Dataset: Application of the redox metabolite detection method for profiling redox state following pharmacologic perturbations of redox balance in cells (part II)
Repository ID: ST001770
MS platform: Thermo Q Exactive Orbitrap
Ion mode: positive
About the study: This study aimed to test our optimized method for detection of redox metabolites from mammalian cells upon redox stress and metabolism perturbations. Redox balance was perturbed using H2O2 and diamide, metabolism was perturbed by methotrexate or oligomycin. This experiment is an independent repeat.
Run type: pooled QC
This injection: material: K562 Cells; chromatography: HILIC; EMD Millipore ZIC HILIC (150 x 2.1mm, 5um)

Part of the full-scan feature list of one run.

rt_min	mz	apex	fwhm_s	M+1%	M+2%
0.49	209.164	4.7e4	39	-	-
0.49	403.304	4.3e4	13	-	-
0.51	340.881	6.9e4	33	-	-
0.51	226.904	5.2e4	33	-	-
0.51	214.099	4.7e4	67	-	-
0.51	432.237	3.7e4	20	-	-
0.54	146.980	1.7e5	87	-	-
0.54	362.022	6.2e4	39	-	-
0.54	371.162	4.4e4	9	-	-
0.54	428.336	4.1e4	15	-	-
0.56	183.138	3.7e4	11	-	-
0.59	614.482	4.1e4	14	-	-
0.61	427.425	5.1e4	33	-	-
0.61	130.086	4.8e4	31	-	-
0.61	170.117	3.9e4	31	-	-
0.61	200.164	3.7e4	8	-	-
0.64	198.112	5.3e4	29	-	-
0.64	196.126	4.3e4	28	-	-
0.64	126.128	3.8e4	9	-	-
0.64	136.105	3.5e4	28	-	-
0.64	127.112	3.5e4	9	-	-
0.66	227.200	4.1e4	25	-	-
0.66	306.180	3.9e4	33	-	-
0.66	157.097	3.9e4	12	-	-
0.66	236.072	3.7e4	15	-	-
0.69	212.164	4.6e4	46	-	-
0.69	365.206	4.5e4	36	-	-
0.69	590.425	4.4e4	33	-	-
0.69	226.097	4.1e4	6	-	-
0.69	173.128	3.9e4	31	-	-
0.71	319.054	5.8e4	33	-	-
0.71	589.504	5.1e4	33	-	-
0.71	376.059	4.5e4	30	-	-
0.71	280.104	4.3e4	28	-	-
0.71	207.017	4.2e4	25	-	-
0.71	289.273	4.1e4	33	-	-
0.71	684.575	3.7e4	28	-	-
0.71	252.216	3.4e4	10	-	-
0.74	156.077	5.0e4	70	-	-
0.74	561.472	4.9e4	76	-	-
